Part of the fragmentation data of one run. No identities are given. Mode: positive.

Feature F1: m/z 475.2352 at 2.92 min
102.054,"42"
106.048,"56"
110.072,"35"
120.078,"36"
129.103,"100"
131.081,"36"
147.075,"49"
147.112,"41"
156.075,"67"
157.097,"43"
158.093,"40"
159.086,"45"
170.060,"37"
173.092,"35"
173.126,"46"
175.117,"48"
187.140,"42"
188.068,"48"
197.125,"54"
199.073,"42"
199.177,"35"
201.122,"55"
202.084,"35"
209.094,"66"
215.138,"56"
217.080,"76"
217.129,"36"
219.023,"40"
229.122,"38"
232.102,"34"
240.094,"34"
240.140,"39"
246.092,"44"
329.225,"39"
368.179,"33"
403.227,"63"

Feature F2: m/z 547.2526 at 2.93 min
99.050,"13"
102.053,"12"
127.091,"17"
129.103,"25"
144.082,"15"
147.110,"12"
155.081,"49"
156.076,"17"
159.091,"63"
173.091,"33"
173.126,"16"
175.068,"28"
182.125,"12"
187.084,"26"
195.126,"12"
201.085,"62"
201.123,"17"
202.083,"29"
217.119,"13"
226.147,"13"
230.127,"14"
256.130,"12"
258.122,"15"
259.109,"35"
260.105,"17"
272.125,"29"
272.159,"100"
273.161,"23"
276.132,"16"
277.132,"17"
297.152,"22"
312.184,"12"
315.166,"18"
430.206,"14"
441.662,"13"
458.197,"20"

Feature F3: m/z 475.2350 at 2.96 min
110.071,"70"
129.099,"72"
130.050,"30"
130.084,"25"
130.106,"25"
136.076,"39"
143.081,"25"
147.075,"32"
156.078,"28"
158.090,"36"
159.082,"26"
167.085,"40"
173.090,"29"
173.126,"100"
185.093,"35"
187.109,"25"
201.085,"25"
201.122,"36"
213.120,"27"
215.140,"41"
227.103,"26"
234.127,"31"
235.117,"28"
240.098,"25"
243.132,"29"
246.177,"25"
249.116,"27"
256.093,"30"
258.144,"25"
270.124,"50"
286.098,"34"
288.114,"33"
330.196,"40"
403.230,"26"
427.247,"27"
431.264,"30"

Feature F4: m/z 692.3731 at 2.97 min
102.054,"29"
141.103,"23"
147.113,"17"
159.084,"26"
169.097,"71"
171.074,"21"
195.075,"21"
203.101,"14"
213.089,"18"
214.089,"15"
216.096,"15"
231.103,"16"
240.132,"47"
241.086,"29"
241.137,"22"
259.096,"25"
283.175,"14"
317.120,"15"
324.126,"16"
337.190,"25"
342.130,"100"
343.136,"21"
360.135,"31"
381.190,"15"
408.225,"14"
413.164,"19"
414.168,"14"
426.237,"20"
444.205,"19"
451.269,"16"
471.329,"17"
479.263,"21"
580.323,"16"
583.846,"14"
594.307,"16"
602.015,"14"

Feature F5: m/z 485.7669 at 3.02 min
102.052,"16"
110.070,"11"
129.102,"22"
130.055,"11"
136.073,"16"
156.073,"13"
157.096,"23"
157.134,"19"
168.066,"11"
169.131,"19"
171.113,"14"
173.128,"29"
183.144,"11"
185.093,"20"
185.128,"16"
187.071,"12"
187.106,"19"
195.085,"17"
201.119,"15"
209.090,"13"
212.140,"12"
215.137,"100"
226.115,"11"
229.148,"12"
239.144,"11"
241.079,"11"
242.146,"12"
251.138,"11"
255.142,"13"
258.109,"14"
284.158,"16"
302.169,"13"
327.164,"12"
329.166,"11"
342.170,"12"
381.113,"12"

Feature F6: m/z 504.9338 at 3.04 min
102.053,"42"
110.070,"43"
120.082,"51"
127.089,"38"
129.101,"92"
130.086,"56"
136.075,"54"
141.101,"33"
143.118,"36"
147.111,"39"
155.080,"51"
157.095,"34"
157.126,"33"
159.077,"57"
183.146,"70"
193.135,"45"
195.070,"42"
201.121,"57"
203.102,"33"
212.102,"48"
213.090,"35"
213.127,"45"
215.139,"56"
216.132,"68"
221.126,"33"
243.133,"40"
244.167,"38"
258.108,"68"
258.142,"44"
263.138,"33"
266.151,"40"
291.133,"67"
300.155,"35"
320.160,"100"
325.182,"39"
480.208,"33"

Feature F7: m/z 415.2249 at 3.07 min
98.058,"24"
110.070,"100"
116.069,"41"
120.079,"19"
129.104,"15"
130.085,"29"
143.081,"22"
143.116,"15"
147.111,"17"
150.065,"18"
157.133,"17"
167.090,"45"
171.073,"17"
173.126,"18"
178.062,"14"
185.091,"16"
187.107,"32"
189.087,"14"
195.084,"27"
201.121,"17"
215.137,"37"
223.106,"19"
223.152,"17"
229.153,"30"
231.132,"14"
240.134,"21"
244.166,"25"
296.133,"39"
297.133,"16"
301.189,"15"
307.139,"16"
308.164,"17"
328.193,"16"
328.698,"15"
369.189,"27"
397.179,"19"

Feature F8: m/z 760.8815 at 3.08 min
102.052,"11"
130.049,"13"
141.101,"18"
169.096,"38"
195.076,"14"
213.087,"15"
240.132,"51"
241.081,"33"
241.138,"16"
258.146,"13"
259.092,"13"
298.139,"10"
311.174,"12"
316.113,"20"
324.119,"13"
332.145,"10"
337.188,"21"
342.129,"100"
343.131,"17"
360.139,"33"
408.221,"17"
413.167,"76"
414.168,"17"
415.169,"9"
426.232,"13"
426.736,"10"
431.178,"17"
444.245,"37"
445.246,"15"
479.264,"19"
545.795,"31"
546.298,"8"
546.794,"11"
612.334,"38"
613.336,"19"
683.367,"11"

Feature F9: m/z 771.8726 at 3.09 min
129.105,"9"
130.048,"11"
141.101,"14"
147.113,"9"
169.096,"29"
186.094,"8"
187.073,"9"
213.086,"20"
240.135,"16"
241.081,"18"
258.147,"16"
259.092,"19"
260.093,"9"
276.155,"10"
283.170,"9"
284.126,"10"
298.138,"9"
314.134,"13"
332.141,"13"
342.127,"49"
343.129,"9"
360.142,"22"
413.164,"48"
431.172,"14"
444.244,"30"
445.249,"10"
556.783,"17"
557.277,"13"
557.293,"11"
592.807,"9"
612.322,"10"
642.836,"9"
662.247,"9"
684.370,"8"
746.783,"8"
771.873,"100"

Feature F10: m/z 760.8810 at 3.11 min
102.054,"24"
169.097,"46"
173.090,"10"
185.087,"10"
195.073,"22"
203.105,"11"
213.086,"35"
240.133,"61"
241.081,"17"
241.137,"20"
259.091,"16"
266.145,"10"
298.139,"11"
311.173,"13"
316.109,"24"
324.118,"16"
337.186,"20"
342.128,"100"
343.135,"31"
360.142,"30"
361.144,"16"
408.221,"22"
413.168,"58"
414.168,"18"
415.177,"10"
426.238,"15"
431.175,"32"
444.244,"57"
445.257,"23"
451.262,"11"
479.258,"25"
545.794,"29"
612.336,"27"
613.338,"14"
670.300,"11"
683.373,"17"

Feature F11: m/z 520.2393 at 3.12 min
102.054,"41"
110.072,"71"
120.080,"100"
129.065,"34"
129.103,"51"
130.051,"39"
136.073,"51"
141.102,"38"
143.119,"35"
148.059,"38"
166.098,"32"
169.097,"68"
173.129,"34"
175.117,"40"
185.092,"35"
187.107,"40"
189.123,"37"
201.084,"51"
202.082,"35"
212.123,"32"
215.136,"36"
227.114,"35"
231.109,"31"
233.167,"33"
240.135,"53"
241.079,"46"
255.145,"35"
258.146,"31"
259.099,"54"
301.126,"34"
329.158,"32"
352.147,"33"
415.691,"42"
428.178,"37"
449.236,"34"
513.254,"31"

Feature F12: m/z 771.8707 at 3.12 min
102.053,"19"
129.100,"19"
130.087,"13"
141.101,"13"
147.113,"13"
169.097,"14"
185.095,"13"
213.085,"13"
215.136,"13"
228.136,"14"
240.129,"19"
241.081,"49"
242.093,"13"
258.139,"16"
259.088,"18"
264.101,"13"
271.143,"13"
284.119,"13"
286.172,"14"
298.137,"17"
316.136,"13"
339.158,"13"
342.128,"45"
343.122,"17"
360.135,"50"
413.169,"26"
425.174,"13"
431.174,"15"
444.237,"23"
453.168,"16"
466.226,"13"
472.736,"13"
557.289,"19"
592.819,"13"
752.354,"13"
771.877,"100"

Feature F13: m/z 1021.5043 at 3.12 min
185.163,"21"
213.160,"24"
328.184,"26"
361.173,"20"
389.167,"43"
419.142,"29"
429.240,"29"
488.165,"54"
488.229,"27"
506.180,"52"
516.251,"19"
516.289,"19"
526.261,"24"
555.301,"19"
577.242,"23"
605.243,"20"
606.242,"26"
645.315,"23"
676.333,"24"
700.318,"34"
704.312,"19"
718.327,"42"
719.322,"23"
720.321,"22"
730.393,"20"
770.723,"20"
771.377,"25"
777.944,"21"
789.385,"21"
799.381,"53"
817.394,"90"
818.395,"28"
916.457,"48"
917.470,"44"
949.474,"20"
1021.500,"100"

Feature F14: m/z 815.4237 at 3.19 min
171.112,"37"
185.130,"54"
186.085,"66"
187.070,"35"
228.130,"46"
241.080,"48"
242.152,"34"
257.128,"38"
258.107,"45"
258.142,"52"
259.093,"33"
285.155,"31"
286.137,"88"
299.174,"48"
329.186,"77"
342.129,"83"
346.170,"42"
355.235,"30"
357.175,"76"
371.191,"79"
383.192,"41"
399.225,"46"
413.169,"54"
441.246,"36"
442.228,"80"
442.263,"84"
454.266,"32"
470.255,"97"
472.280,"48"
541.300,"51"
638.311,"31"
655.329,"41"
709.347,"44"
726.380,"100"
727.379,"36"
815.423,"92"

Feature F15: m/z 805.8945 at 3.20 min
169.100,"12"
185.047,"10"
199.068,"10"
212.100,"11"
213.085,"20"
241.081,"17"
258.138,"11"
276.156,"11"
285.126,"11"
298.138,"18"
314.132,"13"
316.113,"14"
342.129,"100"
344.149,"10"
355.159,"10"
360.137,"21"
381.177,"12"
397.204,"10"
413.164,"37"
414.171,"11"
431.175,"27"
452.208,"14"
472.278,"14"
473.281,"19"
541.262,"20"
543.327,"10"
590.811,"23"
626.336,"14"
640.367,"29"
641.370,"16"
683.339,"10"
711.407,"14"
712.412,"11"
775.105,"10"
801.912,"10"
802.868,"10"

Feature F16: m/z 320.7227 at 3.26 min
99.091,"2"
101.107,"3"
110.070,"3"
115.084,"3"
129.101,"31"
130.086,"31"
131.089,"4"
143.117,"53"
144.120,"4"
147.112,"49"
148.115,"3"
171.112,"9"
183.147,"7"
185.165,"16"
195.150,"2"
199.144,"2"
199.179,"12"
209.128,"6"
211.142,"3"
213.160,"5"
226.154,"19"
227.140,"4"
227.172,"5"
244.165,"100"
245.167,"13"
284.198,"2"

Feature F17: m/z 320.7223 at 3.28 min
100.075,"3"
101.104,"5"
110.071,"2"
129.101,"23"
130.060,"2"
130.085,"33"
131.088,"2"
143.117,"54"
144.119,"3"
147.112,"70"
148.116,"5"
156.073,"3"
157.095,"2"
166.062,"4"
171.111,"11"
171.179,"2"
185.164,"18"
199.181,"13"
200.180,"2"
203.089,"3"
209.127,"7"
211.150,"2"
212.098,"3"
212.146,"2"
213.158,"6"
214.160,"3"
223.141,"3"
226.154,"13"
227.142,"4"
227.169,"5"
237.133,"3"
244.165,"100"
245.106,"3"
245.169,"15"
280.205,"2"
296.067,"2"

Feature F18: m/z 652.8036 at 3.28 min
102.054,"11"
129.102,"100"
130.084,"12"
136.074,"12"
147.112,"35"
159.114,"13"
197.054,"9"
200.138,"10"
201.086,"11"
209.091,"11"
213.085,"33"
215.136,"12"
226.118,"69"
240.131,"14"
243.135,"9"
244.129,"27"
245.134,"11"
258.143,"22"
276.153,"22"
277.158,"9"
314.164,"11"
337.153,"9"
344.125,"16"
345.126,"11"
353.207,"9"
355.160,"15"
389.239,"10"
415.164,"20"
468.216,"12"
518.277,"11"
531.261,"11"
544.206,"26"
545.203,"19"
585.242,"9"
643.797,"14"
652.804,"62"

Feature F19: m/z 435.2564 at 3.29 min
110.072,"13"
120.079,"19"
127.085,"12"
129.102,"45"
130.086,"35"
147.111,"18"
155.081,"19"
169.131,"10"
171.074,"11"
173.127,"19"
185.164,"80"
186.123,"16"
186.165,"15"
197.127,"11"
199.107,"100"
200.108,"19"
204.134,"55"
213.158,"12"
215.137,"22"
219.079,"15"
225.120,"15"
227.102,"84"
229.116,"11"
243.136,"10"
254.148,"12"
256.127,"14"
283.138,"13"
301.144,"19"
303.149,"11"
318.177,"31"
320.187,"10"
329.178,"27"
329.685,"13"
340.187,"17"
414.238,"14"
431.257,"24"

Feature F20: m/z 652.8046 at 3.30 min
129.101,"100"
136.074,"13"
147.112,"24"
173.130,"11"
183.113,"13"
187.105,"20"
201.085,"22"
201.124,"27"
203.080,"20"
213.084,"33"
215.138,"12"
217.114,"16"
226.117,"45"
227.068,"13"
227.101,"18"
229.116,"11"
230.114,"18"
240.135,"12"
243.130,"19"
244.128,"30"
255.145,"11"
257.069,"11"
258.143,"32"
276.156,"18"
296.118,"13"
318.110,"12"
332.130,"18"
344.127,"23"
355.160,"20"
373.172,"18"
387.189,"11"
389.243,"13"
415.161,"12"
544.207,"53"
589.308,"11"
652.800,"75"

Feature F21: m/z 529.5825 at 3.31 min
102.054,"56"
110.068,"32"
116.069,"32"
120.079,"60"
129.101,"100"
130.085,"34"
136.071,"34"
140.068,"27"
141.101,"49"
158.084,"29"
169.135,"43"
173.129,"46"
197.129,"29"
201.123,"31"
215.138,"37"
223.108,"36"
239.119,"31"
240.129,"54"
258.142,"29"
276.150,"36"
328.195,"28"
342.130,"36"
366.138,"33"
393.190,"45"
421.157,"27"
424.677,"28"
425.177,"29"
427.210,"49"
439.173,"27"
460.188,"39"
460.698,"33"
463.234,"35"
472.275,"28"
514.731,"35"
522.710,"48"
529.576,"30"

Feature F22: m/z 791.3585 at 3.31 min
120.082,"24"
158.098,"34"
199.069,"25"
201.093,"23"
203.122,"59"
215.141,"24"
230.074,"35"
231.111,"54"
244.092,"32"
275.068,"23"
297.127,"23"
315.129,"33"
329.146,"33"
342.132,"24"
346.144,"24"
359.120,"61"
360.121,"31"
385.132,"22"
412.177,"21"
413.128,"62"
415.165,"38"
449.172,"22"
458.188,"29"
460.191,"28"
462.207,"26"
478.196,"25"
544.155,"26"
544.224,"35"
561.240,"38"
589.222,"87"
632.282,"23"
660.258,"52"
661.265,"30"
662.273,"26"
787.443,"24"
791.354,"100"

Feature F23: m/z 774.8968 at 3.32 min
141.101,"16"
169.095,"25"
169.137,"12"
170.094,"11"
213.084,"12"
214.093,"9"
240.134,"49"
241.081,"23"
241.138,"9"
258.146,"8"
259.093,"23"
311.167,"17"
324.117,"13"
332.146,"12"
342.130,"100"
343.133,"22"
360.137,"29"
365.210,"13"
375.215,"8"
408.228,"11"
413.165,"46"
414.171,"18"
431.172,"25"
440.252,"16"
472.277,"34"
473.273,"11"
475.766,"11"
479.257,"11"
528.237,"13"
559.810,"18"
595.329,"10"
599.258,"9"
600.242,"9"
640.363,"34"
711.417,"8"
772.384,"10"

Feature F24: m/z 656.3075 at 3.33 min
102.051,"20"
110.073,"27"
129.101,"89"
130.103,"25"
157.098,"26"
159.087,"23"
169.094,"22"
173.128,"35"
183.115,"22"
185.092,"24"
196.057,"22"
201.122,"95"
202.125,"22"
212.104,"20"
215.142,"27"
217.117,"100"
226.120,"42"
229.116,"38"
229.148,"21"
231.106,"22"
244.127,"46"
258.106,"22"
258.142,"30"
274.139,"34"
284.131,"25"
298.140,"21"
332.144,"30"
371.190,"32"
389.238,"31"
415.161,"23"
423.198,"31"
424.206,"22"
582.252,"25"
639.271,"33"
653.297,"43"
654.303,"21"

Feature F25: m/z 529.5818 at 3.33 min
104.052,"28"
110.073,"51"
129.103,"100"
130.049,"28"
130.086,"36"
136.077,"45"
141.099,"53"
147.112,"54"
157.133,"32"
171.076,"42"
185.166,"29"
187.107,"42"
187.143,"46"
197.128,"37"
201.123,"32"
203.104,"55"
205.113,"29"
223.104,"55"
227.096,"43"
229.117,"41"
241.080,"48"
244.133,"36"
247.113,"34"
249.117,"31"
254.146,"34"
258.144,"44"
284.089,"35"
331.162,"36"
402.660,"27"
415.186,"29"
424.669,"35"
425.176,"32"
460.691,"27"
473.204,"28"
474.192,"42"
522.706,"37"

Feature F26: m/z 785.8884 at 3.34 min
102.057,"33"
120.078,"18"
129.102,"18"
130.087,"20"
147.110,"24"
167.083,"18"
169.098,"26"
223.098,"19"
240.134,"21"
241.087,"59"
244.131,"32"
259.093,"33"
276.156,"29"
314.135,"21"
316.115,"18"
326.170,"20"
332.146,"19"
340.185,"26"
341.181,"63"
342.130,"55"
342.178,"18"
343.128,"24"
360.139,"30"
361.135,"18"
373.167,"20"
412.216,"36"
413.171,"26"
472.274,"20"
494.255,"19"
510.241,"20"
570.812,"28"
587.294,"22"
656.847,"18"
782.443,"24"
783.392,"24"
785.894,"100"

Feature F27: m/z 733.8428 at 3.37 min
136.074,"14"
147.115,"16"
161.091,"9"
187.109,"8"
201.124,"8"
215.137,"10"
227.065,"34"
227.105,"11"
230.114,"7"
231.099,"9"
243.132,"15"
245.075,"31"
258.104,"11"
259.091,"7"
286.100,"10"
288.117,"25"
316.113,"100"
317.114,"11"
318.115,"7"
326.166,"7"
349.209,"19"
358.149,"10"
372.173,"22"
387.149,"70"
388.157,"12"
462.296,"9"
472.190,"8"
479.209,"10"
482.261,"7"
486.205,"19"
591.330,"9"
602.250,"12"
633.273,"8"
644.008,"9"
678.363,"7"
715.344,"7"

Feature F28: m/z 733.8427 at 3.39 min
147.108,"11"
187.068,"17"
199.106,"11"
200.139,"11"
201.121,"12"
215.139,"14"
217.082,"13"
217.130,"11"
227.065,"36"
228.135,"16"
229.123,"11"
245.077,"35"
246.085,"12"
248.160,"12"
253.123,"11"
256.134,"11"
288.118,"15"
298.137,"12"
299.136,"13"
300.155,"12"
316.113,"100"
349.207,"24"
357.170,"14"
369.138,"15"
372.175,"19"
373.133,"12"
387.148,"67"
388.157,"11"
413.204,"11"
462.292,"19"
471.240,"13"
473.221,"12"
487.207,"15"
502.174,"11"
520.189,"19"
714.352,"13"

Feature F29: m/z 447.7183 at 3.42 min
101.070,"34"
102.053,"23"
110.071,"31"
120.079,"26"
129.102,"49"
132.100,"38"
136.074,"57"
156.076,"28"
157.061,"33"
157.132,"33"
159.089,"28"
159.113,"45"
167.092,"73"
173.088,"40"
178.061,"49"
183.110,"28"
185.060,"27"
185.127,"32"
187.108,"24"
191.082,"28"
195.022,"23"
195.088,"100"
197.128,"45"
198.124,"24"
200.139,"23"
201.089,"56"
202.079,"100"
208.074,"24"
215.137,"49"
229.151,"33"
243.133,"60"
244.129,"32"
247.070,"23"
279.133,"69"
308.167,"26"
423.190,"27"

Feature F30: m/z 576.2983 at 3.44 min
110.070,"16"
120.079,"21"
129.062,"13"
129.100,"42"
130.052,"20"
136.075,"31"
155.077,"18"
157.134,"14"
166.083,"15"
169.129,"21"
173.090,"24"
173.126,"15"
185.090,"29"
185.129,"15"
187.104,"16"
187.138,"15"
196.116,"17"
197.128,"18"
200.132,"16"
201.085,"37"
201.119,"17"
213.088,"19"
214.123,"13"
214.154,"31"
229.119,"18"
230.113,"30"
231.095,"34"
257.123,"14"
263.140,"100"
264.141,"14"
316.109,"13"
352.236,"13"
369.184,"14"
378.165,"22"
398.220,"13"
464.283,"13"

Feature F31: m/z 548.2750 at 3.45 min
102.055,"34"
110.071,"78"
120.079,"43"
127.086,"72"
129.103,"40"
136.074,"81"
147.075,"36"
155.079,"43"
156.076,"63"
157.133,"43"
159.090,"39"
171.114,"48"
173.126,"45"
175.115,"31"
183.115,"34"
185.162,"41"
189.092,"46"
197.125,"43"
199.110,"66"
201.121,"100"
203.112,"34"
209.137,"42"
215.137,"42"
216.135,"37"
217.085,"45"
224.097,"43"
226.116,"45"
229.147,"33"
242.110,"34"
248.138,"35"
255.143,"65"
272.156,"34"
337.178,"37"
404.201,"35"
505.191,"47"
533.310,"35"

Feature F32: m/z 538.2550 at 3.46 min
102.053,"32"
110.070,"35"
118.085,"15"
120.078,"17"
122.072,"14"
127.085,"14"
129.102,"19"
136.077,"13"
143.115,"20"
156.075,"16"
167.089,"28"
169.098,"17"
173.129,"12"
178.061,"22"
183.109,"19"
187.105,"14"
195.087,"100"
201.081,"13"
201.123,"15"
207.109,"14"
209.139,"21"
215.141,"28"
221.100,"21"
231.096,"12"
231.169,"13"
243.133,"18"
244.162,"12"
259.098,"12"
265.116,"12"
315.130,"13"
358.155,"28"
359.153,"13"
384.162,"14"
428.246,"12"
459.194,"14"
483.191,"13"

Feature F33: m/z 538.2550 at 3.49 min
102.052,"41"
110.071,"84"
118.080,"33"
120.081,"61"
129.100,"87"
136.072,"52"
141.101,"29"
143.117,"39"
156.074,"29"
158.089,"43"
159.089,"55"
159.109,"46"
167.084,"33"
173.126,"34"
178.056,"47"
182.089,"30"
183.112,"44"
187.148,"33"
195.087,"100"
197.128,"34"
198.127,"33"
199.106,"41"
215.138,"58"
219.128,"29"
229.114,"31"
240.131,"42"
243.130,"36"
244.126,"30"
258.113,"33"
286.181,"30"
322.165,"30"
358.154,"31"
385.164,"30"
394.167,"38"
443.189,"31"
456.258,"33"

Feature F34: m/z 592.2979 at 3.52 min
129.101,"21"
136.074,"17"
147.074,"14"
150.058,"34"
154.050,"16"
159.090,"17"
167.079,"19"
181.061,"18"
183.111,"17"
187.138,"14"
189.085,"80"
197.123,"13"
199.067,"16"
199.181,"68"
201.122,"26"
217.081,"100"
217.122,"16"
227.176,"35"
228.175,"13"
239.114,"16"
243.136,"17"
244.090,"13"
261.090,"50"
279.099,"18"
296.195,"18"
312.159,"27"
314.207,"18"
330.165,"23"
341.141,"13"
344.135,"17"
366.130,"24"
428.191,"13"
443.253,"21"
479.214,"19"
590.287,"21"
592.299,"21"

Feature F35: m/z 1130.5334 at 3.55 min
157.132,"18"
240.138,"16"
284.092,"22"
285.160,"16"
315.123,"19"
316.111,"21"
343.160,"16"
400.179,"17"
400.218,"20"
401.228,"15"
410.201,"18"
413.118,"25"
430.150,"21"
468.254,"16"
503.245,"24"
511.206,"18"
525.235,"16"
529.219,"43"
547.238,"16"
569.214,"18"
583.267,"20"
585.298,"16"
610.269,"15"
628.289,"75"
643.270,"18"
843.357,"22"
854.360,"18"
871.385,"38"
926.395,"16"
942.411,"21"
943.408,"22"
1055.479,"38"
1056.493,"25"
1057.499,"18"
1112.504,"26"
1130.522,"100"

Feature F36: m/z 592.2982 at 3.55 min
102.052,"27"
129.102,"39"
130.063,"26"
136.075,"33"
143.113,"28"
150.057,"29"
159.095,"33"
171.074,"24"
172.072,"23"
187.107,"44"
187.145,"22"
189.085,"100"
197.126,"32"
199.180,"40"
201.122,"46"
207.121,"22"
215.138,"26"
217.082,"74"
224.100,"23"
226.123,"22"
227.175,"40"
241.076,"45"
246.090,"23"
261.090,"34"
270.103,"29"
275.114,"23"
287.103,"26"
287.138,"24"
304.158,"37"
314.167,"22"
314.204,"36"
366.125,"28"
425.239,"22"
430.225,"22"
553.289,"25"
558.269,"26"

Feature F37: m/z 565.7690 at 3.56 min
102.053,"41"
110.069,"30"
120.079,"47"
129.101,"83"
136.074,"100"
141.100,"34"
143.119,"44"
147.108,"39"
157.101,"37"
157.135,"41"
169.097,"34"
173.128,"77"
181.061,"30"
183.111,"36"
186.089,"35"
187.070,"38"
201.081,"36"
201.119,"58"
208.107,"30"
214.118,"41"
217.079,"55"
226.115,"36"
228.136,"35"
237.130,"29"
244.101,"40"
245.076,"34"
249.160,"53"
272.162,"31"
277.147,"43"
285.153,"30"
297.119,"31"
298.143,"29"
300.146,"34"
360.190,"55"
400.190,"29"
484.198,"34"

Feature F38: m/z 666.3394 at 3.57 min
115.086,"97"
120.080,"45"
129.104,"43"
136.075,"44"
143.082,"44"
159.076,"68"
159.114,"44"
173.127,"59"
175.117,"86"
185.128,"35"
187.074,"39"
187.106,"46"
200.101,"52"
201.087,"91"
215.139,"85"
243.129,"60"
245.080,"42"
246.160,"72"
254.148,"54"
256.165,"81"
263.140,"100"
272.165,"57"
288.117,"39"
316.119,"56"
329.149,"40"
355.194,"41"
360.150,"36"
375.201,"41"
383.203,"53"
387.150,"42"
454.233,"47"
525.262,"36"
605.286,"47"
622.028,"88"
664.362,"38"
666.335,"40"

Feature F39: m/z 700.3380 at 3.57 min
110.075,"23"
129.105,"17"
155.080,"22"
159.113,"100"
171.113,"14"
185.095,"14"
187.108,"66"
195.091,"18"
205.099,"16"
211.142,"15"
214.156,"14"
227.108,"16"
229.117,"16"
244.129,"15"
245.074,"27"
285.166,"21"
311.176,"16"
316.153,"24"
331.156,"14"
334.658,"14"
336.158,"15"
359.204,"50"
360.207,"16"
366.149,"14"
401.195,"14"
409.171,"21"
427.182,"23"
428.704,"16"
429.205,"18"
431.173,"38"
474.227,"22"
630.332,"16"
683.316,"14"
697.363,"14"
698.378,"27"
700.341,"19"

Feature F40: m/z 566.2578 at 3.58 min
101.069,"32"
102.053,"38"
110.070,"52"
120.080,"100"
129.100,"52"
136.073,"91"
157.132,"32"
166.086,"43"
171.072,"38"
171.112,"40"
173.092,"39"
173.129,"52"
181.057,"35"
183.112,"31"
186.086,"36"
187.075,"49"
187.104,"39"
193.098,"47"
199.105,"30"
201.124,"36"
215.143,"30"
216.098,"53"
221.096,"31"
226.117,"47"
233.131,"36"
241.079,"34"
242.147,"39"
244.092,"75"
245.080,"31"
263.103,"30"
290.165,"30"
316.110,"32"
360.182,"34"
403.186,"31"
436.184,"46"
498.230,"34"

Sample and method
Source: Mus musculus
Mass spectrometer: maXis
Preparation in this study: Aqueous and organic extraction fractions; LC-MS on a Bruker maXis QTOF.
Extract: aqueous
Data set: Mouse dataset
Repository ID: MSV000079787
